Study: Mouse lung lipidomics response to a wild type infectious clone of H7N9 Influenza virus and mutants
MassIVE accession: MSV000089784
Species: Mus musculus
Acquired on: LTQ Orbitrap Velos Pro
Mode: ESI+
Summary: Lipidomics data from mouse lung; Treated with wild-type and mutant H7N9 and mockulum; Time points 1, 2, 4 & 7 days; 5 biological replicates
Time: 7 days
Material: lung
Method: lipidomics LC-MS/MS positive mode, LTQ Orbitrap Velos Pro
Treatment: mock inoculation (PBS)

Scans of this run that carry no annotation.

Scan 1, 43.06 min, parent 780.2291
strong (>30%): 745.194
medium (5-30%): 183.998 281.097 283.029 357.117 372.140 373.071 374.176 375.173 430.175 431.062 432.156 447.136 449.213 504.143 505.166 506.100 507.089 523.220 729.030 743.329 744.573

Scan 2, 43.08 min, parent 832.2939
strong (>30%): 184.073 299.061 355.069
medium (5-30%): 149.045 167.056 198.973 207.998 214.948 219.175 221.084 225.043 239.095 281.052 285.009 341.018 344.977 359.030 361.270 415.035 647.507 745.474 757.417

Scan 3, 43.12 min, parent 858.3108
strong (>30%): 673.533 771.570
medium (5-30%): 207.987 283.023 597.619 598.452 651.637 672.589 769.636 770.616 798.508 822.718 840.536
weak (<5%): 575.641 599.535 691.514

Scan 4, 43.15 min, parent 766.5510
strong (>30%): 549.557
medium (5-30%): 437.246 625.684 748.576 749.524
weak (<5%): 184.100 581.649

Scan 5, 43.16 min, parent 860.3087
strong (>30%): 675.642 773.586 842.786
medium (5-30%): 207.975 575.446 599.612 600.565 653.606 674.581 687.161 701.601 713.428 714.432 762.812 771.584 772.581 799.797 800.566 801.584 802.587 824.679 841.614

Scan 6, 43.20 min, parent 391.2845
strong (>30%): 113.084 148.985 279.119
medium (5-30%): 166.978 261.036 373.339

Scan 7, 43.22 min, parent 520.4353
strong (>30%): 281.031 282.079 475.316 502.604 503.560 504.309
medium (5-30%): 155.140 169.105 282.869 307.177 379.416 390.257 416.179 419.299 421.222 429.187 430.252 446.425 447.444 448.401 457.411 501.583

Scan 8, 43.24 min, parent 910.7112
strong (>30%): 791.629
medium (5-30%): 282.986 357.187 429.091 431.165 536.327 605.838 649.376 650.620 651.724 725.805 726.764 792.652 793.628 823.664 825.740 847.741 850.458 852.589 880.633 892.609 893.749

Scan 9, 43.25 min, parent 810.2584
strong (>30%): 283.099 373.179 375.247 431.183 433.297 449.181 507.259 509.210 625.615 637.680 747.230
medium (5-30%): 184.042 343.271 357.187 374.194 505.273 506.196 508.174 638.682 669.663 791.667 792.739

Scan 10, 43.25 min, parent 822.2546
strong (>30%): 575.641 637.583 649.644 803.741 804.614
medium (5-30%): 184.044 371.150 430.435 483.327 601.323 604.361 623.549 626.560 627.579 635.424 648.976 721.561 735.454 763.461 766.450 787.335 792.203

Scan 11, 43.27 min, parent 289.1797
strong (>30%): 271.123
medium (5-30%): 106.142 107.102 171.106 191.164 229.167 245.225 247.034 253.130 272.154
weak (<5%): 207.058 219.134 227.182

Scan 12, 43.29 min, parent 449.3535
strong (>30%): 141.071 142.100 289.159 290.171 291.132
medium (5-30%): 86.110 99.056 100.049 143.149 307.260 308.263 309.177 313.299 431.274 433.202

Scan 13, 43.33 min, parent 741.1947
strong (>30%): 682.685 723.598
medium (5-30%): 445.236 457.302 503.075 535.424 555.508 566.582 569.646 579.582 587.499 600.636 609.437 616.392 623.354 629.813 643.610 650.796 681.600 683.589 697.058 722.627

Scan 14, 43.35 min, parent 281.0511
strong (>30%): 221.190 263.199
medium (5-30%): 105.101 141.122 151.117 206.141 207.140 223.184 235.239 238.921 245.201 246.169 253.085 264.240 265.043
weak (<5%): 173.797 209.116 226.812

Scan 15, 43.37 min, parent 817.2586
strong (>30%): 599.547 600.568
medium (5-30%): 219.201 313.249 632.448 744.385
weak (<5%): 631.646

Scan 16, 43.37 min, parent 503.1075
strong (>30%): 149.045 281.051 299.062 344.977
medium (5-30%): 147.066 167.056 221.085 239.095 326.966 341.018 359.029 415.037

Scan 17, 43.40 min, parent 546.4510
strong (>30%): 447.329
medium (5-30%): 501.192 528.369 529.393
weak (<5%): 346.192 459.217

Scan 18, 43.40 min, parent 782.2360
strong (>30%): 183.971 747.187

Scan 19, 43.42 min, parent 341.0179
strong (>30%): 324.987 341.018

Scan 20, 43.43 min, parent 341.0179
strong (>30%): 324.974
medium (5-30%): 281.323 295.274 323.274 325.871

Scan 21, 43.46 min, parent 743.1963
strong (>30%): 194.958 382.271 383.260 549.566 571.530 602.551 645.643 684.769 724.707 725.528
medium (5-30%): 331.349 486.266 589.517 600.631 601.657 631.475 662.733 668.926 682.815 683.594 715.705 727.724

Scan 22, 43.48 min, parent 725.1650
strong (>30%): 364.436 626.792 627.652 665.574 666.566 706.697
medium (5-30%): 184.149 307.134 421.778 439.403 533.553 540.445 584.570 616.710 628.368 651.203 652.471 661.785 667.579 680.420 707.561 708.800

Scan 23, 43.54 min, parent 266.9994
strong (>30%): 267.000
weak (<5%): 250.968

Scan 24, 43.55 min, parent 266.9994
strong (>30%): 211.069 249.168
medium (5-30%): 109.118 113.098 123.018 155.107 169.043 207.184 221.208 223.261 225.094 231.247 250.985
weak (<5%): 137.073 193.075 203.234 206.182 239.127

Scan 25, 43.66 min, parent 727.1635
strong (>30%): 629.660
medium (5-30%): 184.227 355.011 489.140 549.396 555.298 586.546 607.680 628.515 664.587 667.604 668.582 669.541 681.574 682.479 708.732 709.523 711.241
weak (<5%): 375.403 429.220 505.020 666.820

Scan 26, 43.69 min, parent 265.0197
strong (>30%): 247.266
medium (5-30%): 123.159 131.037 149.010 189.123 205.182 207.165 209.102 218.966 221.165 223.160 224.062 237.278 246.225 248.176
weak (<5%): 165.147 193.084 201.172

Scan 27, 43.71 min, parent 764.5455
strong (>30%): 579.636 746.526 747.595
medium (5-30%): 184.076 297.362 375.054 504.354 574.587 575.810 578.645 580.561 592.584 621.746 623.645 639.643 665.499 666.670 667.824 679.423 719.560 729.244 754.812

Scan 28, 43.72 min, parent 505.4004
strong (>30%): 281.027 282.097 282.998 417.105 460.392 487.431
medium (5-30%): 221.016 223.115 299.078 341.137 343.073 416.104 418.143 447.117 459.219 488.375 489.149 491.993
weak (<5%): 445.241 497.257

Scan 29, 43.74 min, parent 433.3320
strong (>30%): 98.984 149.023
medium (5-30%): 208.953 210.950 345.015 363.025

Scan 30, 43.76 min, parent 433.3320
strong (>30%): 127.017 141.029 275.046 289.124 320.950 322.938
medium (5-30%): 99.063 148.938 210.973 293.120 307.144 343.126 344.102 345.010 415.359 416.306
weak (<5%): 318.972 388.082

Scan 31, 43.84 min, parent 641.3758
strong (>30%): 98.074 118.026 188.856 200.798 297.045 429.039

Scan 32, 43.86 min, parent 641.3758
strong (>30%): 194.967
medium (5-30%): 456.384 469.478 623.552
weak (<5%): 577.673 583.576 596.546 605.566

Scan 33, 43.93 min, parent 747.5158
strong (>30%): 184.073
medium (5-30%): 185.076 433.231 434.242 463.219 649.519
weak (<5%): 465.234 714.424

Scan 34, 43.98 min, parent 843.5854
strong (>30%): 599.540
medium (5-30%): 626.585

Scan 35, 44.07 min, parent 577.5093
strong (>30%): 559.477 577.514
medium (5-30%): 239.214 240.162 247.197 263.266 264.274 265.244 319.251 320.231 321.263 502.580 503.477 517.313 519.588 560.407
weak (<5%): 137.091 164.095 315.307 467.019 543.416 569.630

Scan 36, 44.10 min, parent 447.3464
strong (>30%): 141.051 289.072
medium (5-30%): 85.087 99.089 307.128
weak (<5%): 148.932

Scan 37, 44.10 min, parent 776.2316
strong (>30%): 429.021 503.094 741.149
medium (5-30%): 281.070 297.031 355.039 371.182 389.073 445.196 519.116 739.952

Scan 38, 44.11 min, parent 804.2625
strong (>30%): 281.053 355.093 371.101 429.114 445.133 503.194 741.220
medium (5-30%): 184.067 267.092 297.101 299.068 341.112 389.008 519.211 619.716 725.144 739.759
weak (<5%): 206.946 222.959 415.140 745.644

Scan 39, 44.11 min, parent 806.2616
strong (>30%): 281.045 371.166 429.188 431.093 447.050 503.111 504.213 505.095 743.143
medium (5-30%): 281.997 283.036 297.099 355.075 356.074 357.140 372.245 373.138 430.159 445.102 446.102 520.352 521.248

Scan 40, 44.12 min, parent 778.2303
strong (>30%): 743.244
medium (5-30%): 184.058 281.080 283.096 355.137 356.124 357.142 371.154 372.154 373.150 429.186 430.146 431.093 445.247 446.084 447.070 503.184 504.236 505.100 742.252
weak (<5%): 282.086 521.138

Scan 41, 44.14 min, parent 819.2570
strong (>30%): 575.631 601.659 602.591 647.640
medium (5-30%): 195.026 625.744 633.699 634.746 784.093
weak (<5%): 665.618 801.710

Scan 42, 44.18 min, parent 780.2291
strong (>30%): 745.296
medium (5-30%): 184.060 282.958 371.157 372.188 373.099 375.204 431.183 433.237 447.250 448.183 505.239 506.211 507.223 522.265 523.327 563.588 639.481 721.586 735.552 744.680 762.136

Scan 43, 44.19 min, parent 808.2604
strong (>30%): 623.532
medium (5-30%): 184.066 281.119 283.091 357.166 371.272 373.043 431.161 432.133 433.116 447.173 448.165 505.161 506.274 507.239 721.511 744.087 745.259 748.774 749.561 789.632 790.538

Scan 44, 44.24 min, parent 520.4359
strong (>30%): 475.263
medium (5-30%): 155.197 207.097 381.391 383.400 390.254 417.348 439.294 446.496 447.465 457.282 460.459 461.285 477.403 484.325 501.682 502.388 503.104 504.361 512.169
weak (<5%): 307.227 347.275

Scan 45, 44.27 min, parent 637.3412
strong (>30%): 375.110 431.213
medium (5-30%): 229.066 297.113 353.206 367.238 432.118 581.299
weak (<5%): 215.167 285.195 337.229

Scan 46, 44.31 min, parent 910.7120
strong (>30%): 650.587 770.641 791.538 823.742 850.573 851.582 892.493 893.628
medium (5-30%): 282.971 284.043 355.152 429.033 442.052 602.452 603.636 648.424 725.603 728.757 771.545 780.568 824.617 852.606

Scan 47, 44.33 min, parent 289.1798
strong (>30%): 106.051 271.240 272.195
medium (5-30%): 107.091 138.083 179.009 193.061 207.162 217.214 226.216 227.166 229.005 229.982 231.154 244.218 245.028 246.151 247.077 253.115 261.142
weak (<5%): 135.078 243.241

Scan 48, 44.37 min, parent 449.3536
strong (>30%): 141.064 142.085 289.172 290.161 291.158
medium (5-30%): 85.110 86.104 99.086 100.095 143.097 149.037 149.970 307.169 308.214 309.211 431.258 449.353
weak (<5%): 393.170

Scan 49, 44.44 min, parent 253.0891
strong (>30%): 195.022 210.956 235.142
medium (5-30%): 151.168 193.098 197.167 207.211 208.086 212.040 217.182 225.059

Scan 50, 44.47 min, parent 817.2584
strong (>30%): 184.073 198.974
medium (5-30%): 185.078 447.335 535.250 653.956
weak (<5%): 113.133 155.081 155.864 163.928 230.742 265.105 323.886 381.030 563.250 607.606 633.822

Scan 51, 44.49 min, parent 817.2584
strong (>30%): 183.986 599.579 600.523 631.615 632.628 645.581 798.575 799.698
medium (5-30%): 184.919 198.890 535.142 562.382 577.470 624.491 629.634 630.746 701.211 718.599 757.585 758.619 759.495 771.503

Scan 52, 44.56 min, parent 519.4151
strong (>30%): 474.389 501.438 502.583 503.263
medium (5-30%): 255.128 281.102 315.212 371.334 389.376 403.219 415.263 425.442 429.121 430.390 445.335 459.419 460.421 461.342 463.366 466.517 473.347 475.519

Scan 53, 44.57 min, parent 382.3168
strong (>30%): 103.076 326.220
medium (5-30%): 325.214
weak (<5%): 270.159 364.210 379.357

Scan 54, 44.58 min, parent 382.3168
strong (>30%): 103.045 175.052
medium (5-30%): 326.213 337.243 364.290 365.266

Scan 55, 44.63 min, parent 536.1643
strong (>30%): 149.045 281.051 299.062 415.037
medium (5-30%): 167.056 221.084 223.064 239.095 326.965 341.018 344.976 359.029
weak (<5%): 147.066 225.043

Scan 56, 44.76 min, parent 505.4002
strong (>30%): 460.410 487.407
medium (5-30%): 154.187 221.154 223.170 224.921 245.017 281.113 283.052 311.296 327.360 343.113 347.353 351.427 387.852 400.289 413.046 417.158 429.407 442.425 488.404 489.113

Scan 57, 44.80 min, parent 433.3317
strong (>30%): 127.026 141.045 275.049 289.066 307.120 320.878 322.872
medium (5-30%): 99.075 148.936 208.943 211.010 293.153 318.951 323.927 345.056 415.252

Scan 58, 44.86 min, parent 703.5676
strong (>30%): 183.974
medium (5-30%): 184.967 185.985 685.640

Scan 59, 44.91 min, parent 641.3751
strong (>30%): 194.936 517.506 623.506
medium (5-30%): 456.397 495.419 560.404 565.398 577.797 578.568 581.476 585.253 595.615 596.563 605.631 622.629 624.563
weak (<5%): 281.036 369.228 527.558 536.270 583.352

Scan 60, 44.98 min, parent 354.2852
strong (>30%): 103.068 175.059 337.237
medium (5-30%): 266.995 309.166 336.305
